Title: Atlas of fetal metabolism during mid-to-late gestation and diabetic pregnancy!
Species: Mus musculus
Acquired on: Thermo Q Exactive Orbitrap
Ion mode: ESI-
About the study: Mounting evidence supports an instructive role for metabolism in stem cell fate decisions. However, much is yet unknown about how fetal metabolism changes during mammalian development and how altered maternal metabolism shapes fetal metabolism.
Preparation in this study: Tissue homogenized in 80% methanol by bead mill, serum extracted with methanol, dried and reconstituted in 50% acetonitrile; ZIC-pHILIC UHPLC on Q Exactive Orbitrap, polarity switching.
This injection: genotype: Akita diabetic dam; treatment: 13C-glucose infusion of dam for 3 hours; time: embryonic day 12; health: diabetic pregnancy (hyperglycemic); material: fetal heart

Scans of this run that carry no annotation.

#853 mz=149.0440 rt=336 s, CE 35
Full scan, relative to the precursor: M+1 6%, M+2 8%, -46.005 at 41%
peak m/z RelativeIntensity
1 138.823 112
2 136.015 238
3 126.030 145
4 122.036 182
5 108.044 119
6 108.019 999
7 94.105 96
8 80.964 850

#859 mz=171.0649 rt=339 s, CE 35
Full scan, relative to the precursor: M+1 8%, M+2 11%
peak m/z RelativeIntensity
1 155.045 354
2 154.958 188
3 154.946 999
4 129.090 717
5 129.054 250
6 127.050 241
7 111.080 346
8 111.055 394
9 101.070 159
10 71.012 109

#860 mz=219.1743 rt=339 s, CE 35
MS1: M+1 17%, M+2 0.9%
peak m/z RelativeIntensity
1 219.265 12
2 219.211 8
3 219.174 999
4 219.140 6
5 219.096 8

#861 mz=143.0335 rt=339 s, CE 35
peak m/z RelativeIntensity
1 127.039 95
2 102.055 84
3 101.059 999
4 101.023 305
5 100.984 93
6 88.039 112
7 84.044 101
8 83.049 202
9 71.049 83
10 56.994 462

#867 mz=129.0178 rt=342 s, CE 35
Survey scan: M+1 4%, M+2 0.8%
peak m/z RelativeIntensity
1 118.986 61
2 102.018 511
3 92.994 60
4 88.039 999
5 87.044 266
6 85.064 114
7 84.008 72
8 80.994 93
9 72.008 125
10 70.028 372

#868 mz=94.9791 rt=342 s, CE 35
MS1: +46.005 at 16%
peak m/z RelativeIntensity
1 94.979 811
2 76.969 999

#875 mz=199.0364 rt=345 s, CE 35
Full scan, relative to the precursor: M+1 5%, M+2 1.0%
peak m/z RelativeIntensity
1 199.036 999
2 128.995 85
3 80.973 250
4 68.994 18
5 62.963 907

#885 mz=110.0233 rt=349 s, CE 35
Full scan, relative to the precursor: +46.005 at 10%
peak m/z RelativeIntensity
1 105.428 218
2 83.878 196
3 82.697 167
4 70.181 217
5 67.641 229
6 67.029 999
7 55.775 187

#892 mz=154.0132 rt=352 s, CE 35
peak m/z RelativeIntensity
1 111.044 464
2 111.027 981
3 111.019 367
4 110.024 300
5 93.033 999
6 92.049 308
7 80.973 985
8 62.963 739
9 53.076 292

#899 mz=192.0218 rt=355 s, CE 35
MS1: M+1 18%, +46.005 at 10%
peak m/z RelativeIntensity
1 149.059 999
2 149.025 103
3 145.178 134
4 129.946 98
5 105.054 147
6 105.018 358
7 75.007 219
8 71.012 133
9 61.028 140
10 59.013 180

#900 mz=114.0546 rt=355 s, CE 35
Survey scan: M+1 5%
peak m/z RelativeIntensity
1 114.055 999
2 112.039 8
3 86.023 8
4 71.012 25
5 66.033 20

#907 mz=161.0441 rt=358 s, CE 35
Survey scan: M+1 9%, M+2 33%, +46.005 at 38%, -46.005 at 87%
peak m/z RelativeIntensity
1 119.049 231
2 119.023 222
3 103.002 999
4 101.023 244
5 100.039 368
6 96.965 326
7 79.956 365
8 76.969 258
9 63.961 271
10 59.012 352

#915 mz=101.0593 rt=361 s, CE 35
peak m/z RelativeIntensity
1 73.028 85
2 60.008 439
3 59.049 95
4 59.024 167
5 59.012 999
6 57.033 548

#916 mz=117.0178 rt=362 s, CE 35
peak m/z RelativeIntensity
1 117.018 211
2 99.924 78
3 84.983 57
4 73.028 999
5 72.991 82
6 72.968 204
7 71.049 81
8 71.012 86
9 60.992 488
10 59.012 104

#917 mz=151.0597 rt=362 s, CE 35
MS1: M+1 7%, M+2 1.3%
peak m/z RelativeIntensity
1 122.036 667
2 102.026 321
3 90.026 472
4 80.963 999
5 78.958 358
6 74.023 305
7 71.012 286
8 66.008 356
9 59.036 214
10 52.993 204

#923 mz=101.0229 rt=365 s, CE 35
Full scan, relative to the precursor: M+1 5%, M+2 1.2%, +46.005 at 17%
peak m/z RelativeIntensity
1 101.023 61
2 99.041 61
3 73.028 31
4 71.012 36
5 60.992 610
6 57.033 27
7 56.994 999

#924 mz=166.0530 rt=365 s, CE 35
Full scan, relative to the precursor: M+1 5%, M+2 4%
peak m/z RelativeIntensity
1 166.053 999
2 124.006 34
3 80.964 31
4 79.956 368
5 68.994 64

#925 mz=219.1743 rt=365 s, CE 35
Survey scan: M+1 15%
peak m/z RelativeIntensity
1 219.174 999
2 135.029 10
3 99.044 6
4 60.992 21

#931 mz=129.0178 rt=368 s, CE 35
peak m/z RelativeIntensity
1 129.018 93
2 111.043 37
3 85.028 637
4 73.028 35
5 68.994 929
6 67.017 374
7 58.992 999
8 58.028 55
9 57.033 221
10 52.018 34

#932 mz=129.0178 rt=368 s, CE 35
peak m/z RelativeIntensity
1 114.018 818
2 102.018 68
3 92.994 70
4 88.039 999
5 87.044 342
6 85.028 103
7 80.994 97
8 72.991 185
9 70.028 245
10 57.033 59

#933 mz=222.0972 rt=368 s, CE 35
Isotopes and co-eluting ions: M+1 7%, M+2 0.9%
peak m/z RelativeIntensity
1 130.049 125
2 101.023 363
3 87.007 61
4 83.012 49
5 73.028 360
6 71.012 155
7 60.992 999
8 59.984 102
9 59.012 100
10 57.033 91

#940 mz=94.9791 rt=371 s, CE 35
peak m/z RelativeIntensity
1 94.979 793
2 76.969 999

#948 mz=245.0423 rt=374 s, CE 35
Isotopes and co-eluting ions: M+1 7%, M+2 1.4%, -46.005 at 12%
peak m/z RelativeIntensity
1 245.042 483
2 171.005 513
3 152.994 999
4 129.102 26
5 128.034 26
6 116.070 24
7 96.968 22
8 78.958 337
9 60.992 31

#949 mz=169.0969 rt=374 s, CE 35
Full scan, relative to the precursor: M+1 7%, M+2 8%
peak m/z RelativeIntensity
1 169.097 999
2 125.096 88
3 125.059 99
4 71.012 39

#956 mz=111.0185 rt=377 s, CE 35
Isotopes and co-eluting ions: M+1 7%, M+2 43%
peak m/z RelativeIntensity
1 111.019 999
2 93.076 93
3 83.049 106
4 80.964 345
5 67.018 134

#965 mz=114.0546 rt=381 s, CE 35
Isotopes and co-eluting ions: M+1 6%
peak m/z RelativeIntensity
1 114.055 999
2 97.028 11
3 86.023 11
4 71.049 24
5 71.012 319
6 68.994 43
7 66.033 20
8 59.013 11

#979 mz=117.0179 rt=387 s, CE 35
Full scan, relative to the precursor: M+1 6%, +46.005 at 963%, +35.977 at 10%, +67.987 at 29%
peak m/z RelativeIntensity
1 117.018 230
2 99.924 80
3 99.008 99
4 93.076 74
5 74.023 151
6 73.028 999
7 72.968 183
8 64.047 78
9 60.992 577
10 59.012 183

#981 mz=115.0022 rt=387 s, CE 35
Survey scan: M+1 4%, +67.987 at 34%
peak m/z RelativeIntensity
1 115.002 107
2 71.049 45
3 71.012 999
4 68.994 53

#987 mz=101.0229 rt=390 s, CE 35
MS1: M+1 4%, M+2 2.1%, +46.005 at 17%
peak m/z RelativeIntensity
1 101.023 51
2 99.041 66
3 85.089 30
4 73.995 26
5 73.028 28
6 71.012 52
7 60.992 687
8 59.083 28
9 57.033 43
10 56.994 999

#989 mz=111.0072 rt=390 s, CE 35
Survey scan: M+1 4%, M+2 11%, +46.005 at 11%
peak m/z RelativeIntensity
1 85.028 127
2 68.994 999
3 62.061 47
4 57.033 49

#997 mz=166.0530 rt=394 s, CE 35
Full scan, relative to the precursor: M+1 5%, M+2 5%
peak m/z RelativeIntensity
1 166.053 999
2 124.014 23
3 122.071 9
4 80.964 27
5 79.956 338
6 76.011 8
7 75.007 9
8 68.994 87

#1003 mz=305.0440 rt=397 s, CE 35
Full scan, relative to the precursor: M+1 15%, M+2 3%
peak m/z RelativeIntensity
1 196.064 73
2 166.054 84
3 160.006 68
4 143.045 214
5 128.034 104
6 94.924 999
7 92.926 67
8 86.103 41
9 74.023 73
10 53.062 35

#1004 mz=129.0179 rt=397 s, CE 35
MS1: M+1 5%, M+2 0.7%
peak m/z RelativeIntensity
1 92.994 460
2 91.059 175
3 87.055 369
4 87.044 999
5 87.032 302
6 85.028 252
7 74.023 603
8 70.056 382

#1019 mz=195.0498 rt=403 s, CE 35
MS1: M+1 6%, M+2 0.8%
peak m/z RelativeIntensity
1 195.050 802
2 177.039 292
3 160.841 168
4 129.018 237
5 89.023 190
6 87.007 104
7 75.007 999
8 72.992 85
9 71.012 91
10 59.012 81

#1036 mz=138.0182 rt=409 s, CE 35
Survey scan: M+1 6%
peak m/z RelativeIntensity
1 138.018 246
2 95.032 24
3 94.028 999

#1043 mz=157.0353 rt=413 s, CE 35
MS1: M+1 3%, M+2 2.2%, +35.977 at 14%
peak m/z RelativeIntensity
1 157.037 61
2 118.050 53
3 114.029 811
4 113.059 243
5 112.036 74
6 97.003 999
7 90.970 106
8 85.039 48
9 72.007 38
10 71.024 109

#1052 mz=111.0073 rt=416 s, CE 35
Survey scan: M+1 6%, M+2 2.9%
peak m/z RelativeIntensity
1 85.028 371
2 69.033 87
3 68.994 999
4 57.033 71

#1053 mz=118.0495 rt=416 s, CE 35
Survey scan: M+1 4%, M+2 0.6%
peak m/z RelativeIntensity
1 118.050 409
2 74.023 999
3 72.008 981
4 71.012 45
5 59.012 64

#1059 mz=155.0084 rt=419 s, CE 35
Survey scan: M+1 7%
peak m/z RelativeIntensity
1 155.008 627
2 112.010 34
3 112.003 49
4 111.044 34
5 111.019 231
6 111.007 999
7 68.997 45
8 68.013 561
9 67.017 22

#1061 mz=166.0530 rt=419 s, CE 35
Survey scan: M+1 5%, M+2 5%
peak m/z RelativeIntensity
1 166.053 999
2 80.964 30
3 79.956 360
4 76.011 13
5 75.007 16
6 68.994 105

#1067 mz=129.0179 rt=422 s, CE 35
peak m/z RelativeIntensity
1 129.018 205
2 88.039 87
3 85.064 26
4 85.028 999
5 73.028 29
6 71.012 37
7 68.994 676
8 67.018 135
9 58.992 695
10 57.033 67

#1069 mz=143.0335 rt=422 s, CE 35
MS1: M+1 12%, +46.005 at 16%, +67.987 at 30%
peak m/z RelativeIntensity
1 128.034 564
2 127.049 250
3 115.002 358
4 102.055 870
5 102.033 123
6 101.059 999
7 87.007 292
8 83.049 322
9 71.012 937
10 56.994 391

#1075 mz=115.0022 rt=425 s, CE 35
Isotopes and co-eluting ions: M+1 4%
peak m/z RelativeIntensity
1 115.002 97
2 71.012 999

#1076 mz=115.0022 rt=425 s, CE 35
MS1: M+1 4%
peak m/z RelativeIntensity
1 89.041 97
2 74.023 933
3 73.028 552
4 72.008 999
5 71.012 114
6 60.992 204
7 59.012 61

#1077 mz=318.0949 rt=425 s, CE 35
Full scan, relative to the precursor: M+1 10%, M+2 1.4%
peak m/z RelativeIntensity
1 226.048 108
2 197.021 280
3 182.058 120
4 181.026 55
5 171.005 999
6 152.995 255
7 124.999 342
8 96.968 85
9 78.958 489
10 60.992 265

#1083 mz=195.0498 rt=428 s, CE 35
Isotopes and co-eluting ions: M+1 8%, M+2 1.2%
peak m/z RelativeIntensity
1 195.050 756
2 177.039 289
3 129.018 239
4 99.007 56
5 89.023 162
6 87.007 117
7 75.007 999
8 72.992 79
9 71.012 103
10 59.012 96

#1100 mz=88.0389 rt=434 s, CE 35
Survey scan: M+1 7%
peak m/z RelativeIntensity
1 88.039 999
2 71.012 9
3 59.012 8

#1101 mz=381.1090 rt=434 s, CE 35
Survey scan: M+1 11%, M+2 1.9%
peak m/z RelativeIntensity
1 124.006 999
2 79.956 40

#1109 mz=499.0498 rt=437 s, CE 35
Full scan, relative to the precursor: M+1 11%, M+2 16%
peak m/z RelativeIntensity
1 124.006 999

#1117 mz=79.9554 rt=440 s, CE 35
peak m/z RelativeIntensity
1 79.956 999
2 67.972 8

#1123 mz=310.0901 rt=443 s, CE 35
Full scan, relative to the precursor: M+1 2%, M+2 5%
peak m/z RelativeIntensity
1 124.006 999
2 88.039 76
3 79.956 64

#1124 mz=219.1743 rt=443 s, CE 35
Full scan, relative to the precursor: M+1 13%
peak m/z RelativeIntensity
1 219.174 999
2 175.079 13
3 130.040 9
4 129.037 21
5 128.034 14
6 89.023 15
7 88.039 11
8 80.964 9

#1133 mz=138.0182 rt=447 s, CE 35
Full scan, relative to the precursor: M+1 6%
peak m/z RelativeIntensity
1 138.018 325
2 111.936 29
3 108.020 21
4 95.032 34
5 94.028 999
6 66.033 20

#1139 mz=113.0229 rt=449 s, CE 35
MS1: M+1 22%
peak m/z RelativeIntensity
1 88.039 25
2 87.035 83
3 86.031 49
4 71.049 76
5 71.012 999
6 68.994 76
7 59.012 26

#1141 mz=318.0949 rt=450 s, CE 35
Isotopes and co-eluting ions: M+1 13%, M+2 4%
peak m/z RelativeIntensity
1 226.048 118
2 197.021 237
3 182.057 123
4 181.026 54
5 171.005 999
6 152.995 263
7 124.999 340
8 96.968 71
9 78.958 434
10 60.992 263

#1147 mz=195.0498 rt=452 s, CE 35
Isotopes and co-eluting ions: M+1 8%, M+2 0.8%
peak m/z RelativeIntensity
1 195.050 654
2 159.028 147
3 129.018 447
4 124.006 91
5 99.007 161
6 89.023 88
7 87.007 149
8 75.007 999
9 71.012 92
10 59.012 76

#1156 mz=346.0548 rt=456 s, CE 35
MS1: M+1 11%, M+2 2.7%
peak m/z RelativeIntensity
1 346.055 35
2 211.000 29
3 150.979 53
4 138.979 21
5 134.046 152
6 96.968 344
7 78.958 999

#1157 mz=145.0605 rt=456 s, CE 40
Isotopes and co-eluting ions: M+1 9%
peak m/z RelativeIntensity
1 130.041 217
2 129.037 367
3 104.061 182
4 103.058 999
5 102.055 97
6 87.007 23

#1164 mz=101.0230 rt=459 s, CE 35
peak m/z RelativeIntensity
1 101.023 44
2 99.042 37
3 88.974 23
4 83.013 36
5 73.028 45
6 71.012 67
7 60.992 557
8 56.994 999
9 55.017 63

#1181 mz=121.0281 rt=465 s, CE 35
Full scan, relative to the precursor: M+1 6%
peak m/z RelativeIntensity
1 121.028 999
2 93.033 156
3 89.925 17
4 62.025 17

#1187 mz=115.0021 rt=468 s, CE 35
peak m/z RelativeIntensity
1 99.007 116
2 74.992 64
3 74.023 140
4 73.028 999
5 72.968 186
6 72.008 92
7 71.049 133
8 67.047 70
9 60.992 393
10 53.000 53

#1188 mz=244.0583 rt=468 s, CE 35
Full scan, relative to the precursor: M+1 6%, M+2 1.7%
peak m/z RelativeIntensity
1 152.010 210
2 138.978 34
3 122.984 274
4 96.968 709
5 95.960 289
6 78.958 999
7 60.992 629

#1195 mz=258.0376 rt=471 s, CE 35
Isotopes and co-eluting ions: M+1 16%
peak m/z RelativeIntensity
1 146.044 999
2 128.034 328
3 110.984 48
4 102.054 246
5 78.957 39

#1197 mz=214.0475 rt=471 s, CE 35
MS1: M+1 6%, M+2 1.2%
peak m/z RelativeIntensity
1 214.048 391
2 171.005 20
3 152.994 241
4 140.010 999
5 78.958 598

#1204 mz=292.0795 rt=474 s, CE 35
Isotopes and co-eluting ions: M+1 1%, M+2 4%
peak m/z RelativeIntensity
1 168.023 999
2 137.009 35
3 124.006 55
4 80.964 81
5 79.956 64

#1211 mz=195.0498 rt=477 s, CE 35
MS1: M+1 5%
peak m/z RelativeIntensity
1 195.050 597
2 177.039 105
3 159.028 128
4 129.018 391
5 99.007 129
6 89.023 101
7 87.007 185
8 75.007 999
9 71.012 89
10 59.012 97

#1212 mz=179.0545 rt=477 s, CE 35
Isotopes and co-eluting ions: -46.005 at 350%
peak m/z RelativeIntensity
1 165.914 127
2 136.039 999
3 135.043 259
4 92.049 559
5 90.046 147
6 87.007 171
7 85.027 103
8 71.012 371
9 59.012 313

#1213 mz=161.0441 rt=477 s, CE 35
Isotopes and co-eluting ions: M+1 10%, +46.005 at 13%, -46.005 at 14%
peak m/z RelativeIntensity
1 122.984 320
2 103.002 710
3 101.051 254
4 101.023 620
5 96.965 999
6 75.007 283
7 73.028 360
8 72.992 969
9 71.012 464
10 59.012 308

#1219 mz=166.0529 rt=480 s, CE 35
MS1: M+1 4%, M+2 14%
peak m/z RelativeIntensity
1 166.056 999
2 149.004 26
3 124.006 297
4 122.033 19
5 122.024 48
6 80.964 66
7 79.956 458
8 68.994 187

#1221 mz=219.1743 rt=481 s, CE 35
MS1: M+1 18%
peak m/z RelativeIntensity
1 219.255 10
2 219.217 5
3 219.210 12
4 219.175 999
5 219.082 11

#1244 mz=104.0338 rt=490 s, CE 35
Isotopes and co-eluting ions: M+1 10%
peak m/z RelativeIntensity
1 104.034 429
2 74.023 695
3 72.008 572
4 60.008 999

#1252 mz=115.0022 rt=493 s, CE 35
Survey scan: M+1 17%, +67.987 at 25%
peak m/z RelativeIntensity
1 115.002 92
2 87.055 27
3 80.875 24
4 74.023 51
5 72.016 80
6 71.049 100
7 71.012 999
8 68.994 56
9 59.012 51

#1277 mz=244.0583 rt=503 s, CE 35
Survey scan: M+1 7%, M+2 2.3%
peak m/z RelativeIntensity
1 152.010 186
2 138.979 33
3 122.984 244
4 96.968 696
5 95.960 274
6 78.958 999
7 60.992 591

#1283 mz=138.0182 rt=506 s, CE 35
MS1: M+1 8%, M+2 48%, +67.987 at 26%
peak m/z RelativeIntensity
1 78.958 999
2 74.992 125
3 73.028 85
4 55.908 30

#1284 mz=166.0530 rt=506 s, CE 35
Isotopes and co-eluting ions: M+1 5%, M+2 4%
peak m/z RelativeIntensity
1 166.053 999
2 124.006 40
3 123.027 15
4 122.023 278
5 94.028 27
6 80.964 33
7 79.956 368
8 68.994 140

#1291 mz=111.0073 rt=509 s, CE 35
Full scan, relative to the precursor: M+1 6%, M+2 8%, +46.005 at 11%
peak m/z RelativeIntensity
1 86.015 44
2 85.028 57
3 69.033 175
4 68.994 999

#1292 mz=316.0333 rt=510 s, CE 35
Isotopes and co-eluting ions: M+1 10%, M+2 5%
peak m/z RelativeIntensity
1 298.023 280
2 280.012 25
3 262.002 45
4 250.001 31
5 238.002 85
6 219.991 225
7 173.008 34
8 152.001 58
9 124.006 999
10 80.964 53

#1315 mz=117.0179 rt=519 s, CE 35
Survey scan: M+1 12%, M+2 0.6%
peak m/z RelativeIntensity
1 117.018 232
2 99.007 109
3 74.031 50
4 73.028 999

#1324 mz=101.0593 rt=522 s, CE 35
peak m/z RelativeIntensity
1 85.028 41
2 72.008 58
3 63.050 38
4 62.993 40
5 60.008 330
6 59.049 84
7 59.024 128
8 59.012 999
9 57.033 368
10 56.994 35

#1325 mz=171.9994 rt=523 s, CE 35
peak m/z RelativeIntensity
1 154.997 149
2 154.958 162
3 154.946 476
4 129.055 138
5 111.080 163
6 111.007 999
7 99.007 201
8 88.039 137
9 85.028 223
10 78.958 178

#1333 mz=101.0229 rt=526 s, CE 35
peak m/z RelativeIntensity
1 101.023 208
2 99.041 77
3 73.028 57
4 71.013 28
5 60.992 578
6 57.033 29
7 56.994 999

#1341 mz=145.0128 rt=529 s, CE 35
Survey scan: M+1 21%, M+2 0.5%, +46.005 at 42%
peak m/z RelativeIntensity
1 145.013 128
2 102.026 108
3 101.060 35
4 101.023 999
5 99.008 25
6 83.013 35
7 73.028 152
8 71.013 34
9 57.033 110
10 56.995 40

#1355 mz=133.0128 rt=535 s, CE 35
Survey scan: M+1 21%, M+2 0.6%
peak m/z RelativeIntensity
1 133.013 406
2 116.006 148
3 115.002 999
4 89.042 25
5 89.023 72
6 87.007 23
7 72.992 91
8 72.016 43
9 71.012 434

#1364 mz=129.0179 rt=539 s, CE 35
peak m/z RelativeIntensity
1 129.018 97
2 111.007 33
3 89.891 35
4 85.028 266
5 83.012 53
6 68.994 861
7 67.017 250
8 58.992 999
9 57.033 123

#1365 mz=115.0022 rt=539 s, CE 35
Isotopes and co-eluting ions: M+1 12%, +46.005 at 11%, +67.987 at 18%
peak m/z RelativeIntensity
1 115.002 122
2 97.028 29
3 87.055 22
4 72.016 36
5 71.087 24
6 71.049 76
7 71.012 999
8 68.994 73
9 59.012 41

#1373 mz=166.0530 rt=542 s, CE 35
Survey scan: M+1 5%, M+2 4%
peak m/z RelativeIntensity
1 166.053 999
2 140.977 7
3 123.018 12
4 122.966 15
5 122.031 158
6 122.023 54
7 121.028 35
8 80.964 43
9 79.956 350
10 68.994 126

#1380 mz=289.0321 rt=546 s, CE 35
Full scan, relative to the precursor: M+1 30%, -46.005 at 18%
peak m/z RelativeIntensity
1 172.091 38
2 138.979 48
3 133.013 181
4 115.002 54
5 96.968 999
6 78.958 176

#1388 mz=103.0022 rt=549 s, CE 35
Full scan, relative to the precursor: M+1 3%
peak m/z RelativeIntensity
1 103.002 71
2 60.008 59
3 59.049 23
4 59.012 999
5 57.033 78

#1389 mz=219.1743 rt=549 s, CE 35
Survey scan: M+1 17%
peak m/z RelativeIntensity
1 219.175 999
2 99.007 14
3 78.957 7

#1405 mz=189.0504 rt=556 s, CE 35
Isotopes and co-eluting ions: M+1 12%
peak m/z RelativeIntensity
1 189.050 178
2 153.029 53
3 145.060 465
4 115.002 216
5 101.071 92
6 88.039 519
7 74.023 513
8 73.039 999
9 71.012 95
10 56.994 78

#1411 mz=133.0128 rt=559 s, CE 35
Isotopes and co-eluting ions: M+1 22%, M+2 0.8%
peak m/z RelativeIntensity
1 133.013 367
2 116.006 129
3 115.002 999
4 89.023 71
5 72.992 93
6 72.016 38
7 71.012 420

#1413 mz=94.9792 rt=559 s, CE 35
peak m/z RelativeIntensity
1 94.979 764
2 76.969 999

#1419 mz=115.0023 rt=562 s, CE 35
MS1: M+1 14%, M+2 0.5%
peak m/z RelativeIntensity
1 115.002 125
2 72.015 57
3 71.049 59
4 71.012 999
5 68.994 69
6 59.012 30

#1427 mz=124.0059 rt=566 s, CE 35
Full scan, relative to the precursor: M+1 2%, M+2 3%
peak m/z RelativeIntensity
1 124.006 999
2 79.956 394
3 64.969 11
4 50.057 9

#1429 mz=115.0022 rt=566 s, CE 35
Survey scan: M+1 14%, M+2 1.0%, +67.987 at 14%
peak m/z RelativeIntensity
1 99.924 209
2 99.007 106
3 74.992 106
4 73.028 999
5 72.968 316
6 72.007 65
7 60.992 692
8 59.012 97

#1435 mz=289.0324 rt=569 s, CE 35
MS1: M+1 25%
peak m/z RelativeIntensity
1 199.001 35
2 173.103 43
3 156.077 29
4 138.979 35
5 132.029 93
6 131.082 79
7 115.003 36
8 101.023 32
9 96.968 999
10 78.958 217

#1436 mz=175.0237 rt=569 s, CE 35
peak m/z RelativeIntensity
1 133.032 111
2 132.029 999
3 131.034 61
4 118.941 76
5 115.002 101
6 104.034 241
7 102.946 65
8 88.039 317
9 87.044 100
10 78.958 264

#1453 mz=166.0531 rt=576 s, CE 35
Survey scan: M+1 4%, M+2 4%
peak m/z RelativeIntensity
1 166.053 999
2 140.977 9
3 122.967 18
4 122.031 24
5 87.007 15
6 80.964 32
7 79.956 340
8 68.994 106

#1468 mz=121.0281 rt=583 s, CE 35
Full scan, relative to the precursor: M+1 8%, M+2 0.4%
peak m/z RelativeIntensity
1 121.028 999
2 94.992 62
3 93.033 124
4 68.079 13

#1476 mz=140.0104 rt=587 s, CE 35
peak m/z RelativeIntensity
1 140.010 68
2 122.906 150
3 78.958 999
4 74.992 168
5 73.028 24
